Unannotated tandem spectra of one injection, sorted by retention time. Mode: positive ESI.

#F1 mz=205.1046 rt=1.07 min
strong (>30%): 118.073 143.079 146.067 115.062 117.067
medium (5-30%): 144.086 130.071 142.072 132.087 170.067

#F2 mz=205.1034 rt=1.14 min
strong (>30%): 118.073 143.079 146.067 115.062 117.067 144.087
medium (5-30%): 130.071 142.072 132.087 170.066

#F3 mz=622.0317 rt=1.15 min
strong (>30%): 622.030
medium (5-30%): 540.007 477.987 558.018
weak (<5%): 475.996 415.972 393.970 413.971 455.990 331.955

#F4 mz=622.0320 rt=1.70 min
strong (>30%): 622.029
medium (5-30%): 540.005 477.989
weak (<5%): 393.971 558.014 475.995 455.988 413.978 331.955 415.977

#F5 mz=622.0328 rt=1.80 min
strong (>30%): 622.030
medium (5-30%): 540.006
weak (<5%): 475.992 477.989 393.973 558.015 331.957 413.977 289.946 541.008

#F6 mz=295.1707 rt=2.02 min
strong (>30%): 136.082 119.057 91.061
medium (5-30%): 137.087 118.073
weak (<5%): 107.057

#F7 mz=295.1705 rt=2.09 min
strong (>30%): 136.083 119.057
medium (5-30%): 91.062 137.086 92.067
weak (<5%): 107.057 120.082 118.076

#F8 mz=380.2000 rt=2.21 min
strong (>30%): 272.140 315.182
medium (5-30%): 375.182 255.116 273.143 213.094 200.157 183.133 130.058 227.120

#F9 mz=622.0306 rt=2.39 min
strong (>30%): 622.031
medium (5-30%): 540.004
weak (<5%): 477.989 558.018 475.996 393.971 455.985 415.974 413.977 331.960

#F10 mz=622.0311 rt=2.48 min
strong (>30%): 622.030
medium (5-30%): 540.004 558.017 477.989
weak (<5%): 331.956 393.970 475.994 415.972 455.987 413.977

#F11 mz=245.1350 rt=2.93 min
strong (>30%): 154.081 120.089
medium (5-30%): 172.117 153.072 103.062 217.139 98.067 121.091 155.084 245.133

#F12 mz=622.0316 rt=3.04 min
strong (>30%): 622.030
medium (5-30%): 540.004 477.990 393.970 558.017
weak (<5%): 475.995 331.958 455.986 415.972 413.979

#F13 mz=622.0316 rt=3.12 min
strong (>30%): 622.029
medium (5-30%): 540.006 477.988 393.970
weak (<5%): 558.018 331.955 475.992 413.976 455.985 415.976

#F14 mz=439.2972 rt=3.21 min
strong (>30%): 211.150 183.156 229.160
medium (5-30%): 326.210 116.080 212.154 184.159 324.232
weak (<5%): 230.163

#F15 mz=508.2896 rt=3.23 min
strong (>30%): 337.225 229.159 244.170 136.083 155.088 217.138 183.156 365.219
medium (5-30%): 252.139 233.133

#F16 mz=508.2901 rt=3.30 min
strong (>30%): 337.225 244.171 217.138 155.089 136.083 183.155 365.219 252.138
medium (5-30%): 233.134 245.140

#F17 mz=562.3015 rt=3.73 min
strong (>30%): 263.142
medium (5-30%): 226.160 326.173 373.222 120.087 536.286 389.220 264.150 197.132 245.132

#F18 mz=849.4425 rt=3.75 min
strong (>30%): 341.183 244.134
medium (5-30%): 360.192 342.185 684.348 474.206 245.131 226.125 263.145 434.201

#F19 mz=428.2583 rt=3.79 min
strong (>30%): 298.181 397.244 199.116 197.134 296.200 263.143
medium (5-30%): 169.140 171.122 280.170 369.251

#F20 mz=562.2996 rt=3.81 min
strong (>30%): 263.143
medium (5-30%): 226.160 326.173 264.148 536.285 217.139 129.109 120.088 181.102 373.227

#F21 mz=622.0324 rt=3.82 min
strong (>30%): 622.031
medium (5-30%): 540.005 477.990 558.015
weak (<5%): 393.971 413.978 475.994 455.992 331.957 289.950

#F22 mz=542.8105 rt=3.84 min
strong (>30%): 263.143 360.194
medium (5-30%): 197.134 169.138 296.197 264.146 298.183 230.119 331.162 226.160

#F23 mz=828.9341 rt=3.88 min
strong (>30%): 341.185 244.134
medium (5-30%): 226.125 434.206 342.188 526.268 673.338 395.232 323.177 406.210

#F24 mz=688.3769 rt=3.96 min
strong (>30%): 169.140 338.139 409.210 437.203
medium (5-30%): 197.134 116.080 155.089 241.090 410.225 339.139

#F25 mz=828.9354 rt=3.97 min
strong (>30%): 341.187 244.135
medium (5-30%): 434.205 226.124 342.188 395.228 673.340 209.098 526.270 323.176

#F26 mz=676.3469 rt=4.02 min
strong (>30%): 263.144
medium (5-30%): 226.160 217.138 376.172 264.147 245.135 326.174 229.107 129.109 389.223

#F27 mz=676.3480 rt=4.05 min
strong (>30%): 263.143
medium (5-30%): 226.159 264.145 376.173 217.139 229.111 245.134 326.173 201.113 389.221

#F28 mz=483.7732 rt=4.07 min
strong (>30%): 263.143 169.139 296.200 197.133 395.267 409.208 360.192
medium (5-30%): 310.144 381.214 264.144

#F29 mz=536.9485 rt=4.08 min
strong (>30%): 263.143 226.160
medium (5-30%): 129.109 217.138 169.139 120.089 326.176 306.224 389.198 245.131

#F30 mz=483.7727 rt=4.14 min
strong (>30%): 263.143 296.200 169.139 197.134 360.194
medium (5-30%): 409.210 381.214 310.145 395.264 264.143

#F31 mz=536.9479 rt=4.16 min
strong (>30%): 263.143 226.161
medium (5-30%): 217.138 129.110 245.132 169.140 240.140 264.148 389.201 136.084

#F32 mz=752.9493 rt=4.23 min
strong (>30%): 360.193 263.143
medium (5-30%): 361.196 264.146 211.149
weak (<5%): 183.157 308.199 537.301 409.243 195.117

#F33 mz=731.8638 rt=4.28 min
strong (>30%): 263.142 226.159
medium (5-30%): 264.146 217.137 340.134 326.173 209.096 129.110 714.380 389.223

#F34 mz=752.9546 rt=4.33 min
strong (>30%): 360.195 263.144
medium (5-30%): 361.197 264.148
weak (<5%): 211.150 308.202 183.154 638.351 195.119

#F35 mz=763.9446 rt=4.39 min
strong (>30%): 360.192 263.143
medium (5-30%): 361.196 264.144 211.150 308.199
weak (<5%): 537.302 362.199 638.352 183.155

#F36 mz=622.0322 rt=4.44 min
strong (>30%): 622.030
medium (5-30%): 540.006 477.988
weak (<5%): 558.017 331.959 393.971 475.993 455.990 413.975 415.978

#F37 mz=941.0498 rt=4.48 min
strong (>30%): 292.132 421.172 136.083 441.307 181.102
medium (5-30%): 231.175 422.171 211.150 275.106 169.139

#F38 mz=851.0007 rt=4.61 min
strong (>30%): 437.204 169.140 409.210 338.138 231.175 441.308
medium (5-30%): 211.149 183.155 438.207 550.287

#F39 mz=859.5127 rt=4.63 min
strong (>30%): 437.203 409.210 169.139 338.138 231.176 441.308
medium (5-30%): 550.287 438.205 183.155 211.149

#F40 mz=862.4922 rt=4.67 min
strong (>30%): 437.203 409.208 169.139 231.175 338.137 438.206 441.308
medium (5-30%): 862.488 211.149 550.286

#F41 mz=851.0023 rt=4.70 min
strong (>30%): 437.202 409.210 338.137 169.140 231.175 441.308
medium (5-30%): 438.207 211.149 550.286 183.154

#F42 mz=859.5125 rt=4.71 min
strong (>30%): 437.203 409.210 169.139 231.175 338.140 441.308
medium (5-30%): 438.207 550.287 211.149 183.155

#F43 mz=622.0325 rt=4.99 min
strong (>30%): 622.030
medium (5-30%): 540.006 477.993 475.993 393.972
weak (<5%): 558.015 415.973 287.951 455.989 541.010

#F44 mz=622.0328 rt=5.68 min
strong (>30%): 622.028
medium (5-30%): 540.004 477.984
weak (<5%): 393.971 413.977 558.014 455.989 331.952 475.994 415.970

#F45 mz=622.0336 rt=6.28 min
strong (>30%): 622.029
medium (5-30%): 540.005 477.987
weak (<5%): 558.017 393.971 455.989 331.956 540.999 475.990 415.974

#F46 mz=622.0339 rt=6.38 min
strong (>30%): 622.029
medium (5-30%): 540.002 558.013
weak (<5%): 477.990 393.970 475.995 331.957 413.979 455.990 415.973

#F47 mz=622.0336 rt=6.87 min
strong (>30%): 622.030
medium (5-30%): 540.006 393.971 477.991
weak (<5%): 558.016 475.988 331.955 455.987 413.978 415.970

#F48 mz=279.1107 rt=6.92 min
strong (>30%): 167.092 178.082 195.086 177.076 152.069 165.076 194.079
medium (5-30%): 223.081 179.089 205.078

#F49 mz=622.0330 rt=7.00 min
strong (>30%): 622.029
medium (5-30%): 540.005
weak (<5%): 477.989 558.019 413.979 393.972 475.994 455.988 415.974 331.956

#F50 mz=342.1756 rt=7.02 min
strong (>30%): 223.081 195.086 167.092 233.065 205.073
medium (5-30%): 179.092 178.081 224.085 177.077 196.090

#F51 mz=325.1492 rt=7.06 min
strong (>30%): 195.086 167.092 205.073 223.081 178.083 177.076 179.090
medium (5-30%): 233.067 165.078 194.080

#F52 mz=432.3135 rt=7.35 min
strong (>30%): 386.307 218.123
medium (5-30%): 387.309 172.118 200.112 432.312 246.119 219.127 388.315
weak (<5%): 264.126

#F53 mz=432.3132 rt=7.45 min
strong (>30%): 386.307 218.122
medium (5-30%): 387.308 200.113 432.310 172.118 246.115 219.125
weak (<5%): 388.309 264.126

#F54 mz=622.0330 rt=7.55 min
strong (>30%): 622.030
medium (5-30%): 540.004 477.990 558.013
weak (<5%): 455.987 393.970 331.957 475.987 413.977 415.973

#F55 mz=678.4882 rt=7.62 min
strong (>30%): 247.210 291.235 537.487
medium (5-30%): 292.238 538.486 177.119 535.466 248.216 121.073 133.094

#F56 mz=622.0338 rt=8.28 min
strong (>30%): 622.030
medium (5-30%): 540.007 477.988
weak (<5%): 558.017 393.969 455.986 413.978 541.000 415.973 331.954

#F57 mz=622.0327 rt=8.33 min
strong (>30%): 622.028
medium (5-30%): 540.003 558.012 477.986
weak (<5%): 393.972 455.992 475.994 269.940 331.956 289.942

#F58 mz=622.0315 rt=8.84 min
strong (>30%): 622.030
medium (5-30%): 540.006 393.970 477.991
weak (<5%): 558.019 475.996 415.975 455.990 331.953 413.978

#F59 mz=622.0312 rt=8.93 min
strong (>30%): 622.031
medium (5-30%): 540.006 477.989 558.016
weak (<5%): 393.972 475.997 455.986 351.962 415.973 126.002

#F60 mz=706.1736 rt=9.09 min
strong (>30%): 563.503 564.505
medium (5-30%): 537.485 565.505 535.469 359.028 299.261 268.265 265.255 237.223

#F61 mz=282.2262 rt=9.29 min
strong (>30%): 282.225 134.104
medium (5-30%): 211.140 210.133
weak (<5%): 135.107 106.073 212.143 224.149

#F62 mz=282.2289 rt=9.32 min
strong (>30%): 282.226 134.103
medium (5-30%): 211.142 210.134
weak (<5%): 135.109 212.142 170.102

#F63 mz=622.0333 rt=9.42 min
strong (>30%): 622.028
medium (5-30%): 540.003 558.012 477.987
weak (<5%): 393.972 475.991 455.988 331.956 413.976 415.973

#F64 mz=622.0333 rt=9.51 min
strong (>30%): 622.028
medium (5-30%): 540.003 477.990
weak (<5%): 558.015 393.969 475.991 331.954 455.988 413.979 351.964

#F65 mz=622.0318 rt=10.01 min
strong (>30%): 622.029
medium (5-30%): 540.006 477.985 393.969 558.016
weak (<5%): 475.994 413.974 415.975 331.955 455.994

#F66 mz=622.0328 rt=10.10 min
strong (>30%): 622.028
medium (5-30%): 540.002 619.092 620.095 477.989
weak (<5%): 558.016 475.992 455.988 331.953 393.971

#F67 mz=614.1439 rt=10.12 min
strong (>30%): 223.068 299.064 225.049 285.013 355.070 359.029 415.036 356.071 281.051 360.031

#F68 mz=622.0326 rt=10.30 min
strong (>30%): 622.030
medium (5-30%): 540.005 477.989
weak (<5%): 558.016 393.975 455.988 475.991 331.961 415.972 413.982

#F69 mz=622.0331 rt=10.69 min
strong (>30%): 622.028
medium (5-30%): 540.005 477.989 393.970
weak (<5%): 558.016 413.979 415.971 475.990 331.955 351.961

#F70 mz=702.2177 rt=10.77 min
strong (>30%): 355.072 299.065 223.069 356.072 359.031 285.013
medium (5-30%): 563.503 225.050 281.054 357.069

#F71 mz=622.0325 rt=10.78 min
strong (>30%): 622.029
medium (5-30%): 540.006 477.989 558.015
weak (<5%): 393.971 475.991 455.989 331.956 413.979 289.950

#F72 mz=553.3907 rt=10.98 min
strong (>30%): 553.388
medium (5-30%): 551.374

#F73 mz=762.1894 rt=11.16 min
strong (>30%): 418.998 400.987 299.066 355.071 223.069 475.005 489.057 415.037 419.998 281.055

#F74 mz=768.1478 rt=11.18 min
strong (>30%): 768.140
medium (5-30%): 420.993 223.069 402.982 299.068 477.006 357.069 419.000 301.064 400.983

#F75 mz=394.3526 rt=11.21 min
strong (>30%): 394.347
medium (5-30%): 134.103 252.174

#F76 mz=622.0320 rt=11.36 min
strong (>30%): 622.028
medium (5-30%): 540.004 477.986 558.014
weak (<5%): 475.989 537.306 393.970 287.948 413.978 313.184

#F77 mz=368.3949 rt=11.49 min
strong (>30%): 368.391
medium (5-30%): 312.330 313.328 130.164 256.268

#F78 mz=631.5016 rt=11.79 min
strong (>30%): 474.311 530.375 475.312
medium (5-30%): 531.379 586.436 418.251 587.442 362.189 419.252 532.381

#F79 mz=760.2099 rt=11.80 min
strong (>30%): 355.070 299.065 223.068 356.071 359.029
medium (5-30%): 285.012 225.049 281.052 357.069 300.065

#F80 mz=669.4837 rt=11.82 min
strong (>30%): 474.311 530.374 475.314
medium (5-30%): 531.377 586.436 418.250 587.438 362.191 532.385
weak (<5%): 476.318

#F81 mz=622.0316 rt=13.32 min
strong (>30%): 622.030
medium (5-30%): 540.004 477.989 558.016
weak (<5%): 331.957 475.988 393.973 455.988 413.979 351.965

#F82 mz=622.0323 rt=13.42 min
strong (>30%): 622.029
medium (5-30%): 540.005 477.989 558.013
weak (<5%): 393.968 331.956 413.976 455.989 475.995 269.943

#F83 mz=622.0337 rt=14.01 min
strong (>30%): 622.033
medium (5-30%): 540.007 477.992 393.974
weak (<5%): 558.019 475.995 331.958 455.992 415.973 413.980

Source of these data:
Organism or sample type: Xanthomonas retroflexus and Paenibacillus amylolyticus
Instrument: microTOF LC
Run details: medium: 50% tryptic soy agar; time: 24 h; extract: pooled methanol, butanol and ethyl acetate; treatment: co-culture interaction zone
Dataset: Two-Species interaction through pH stabilisation
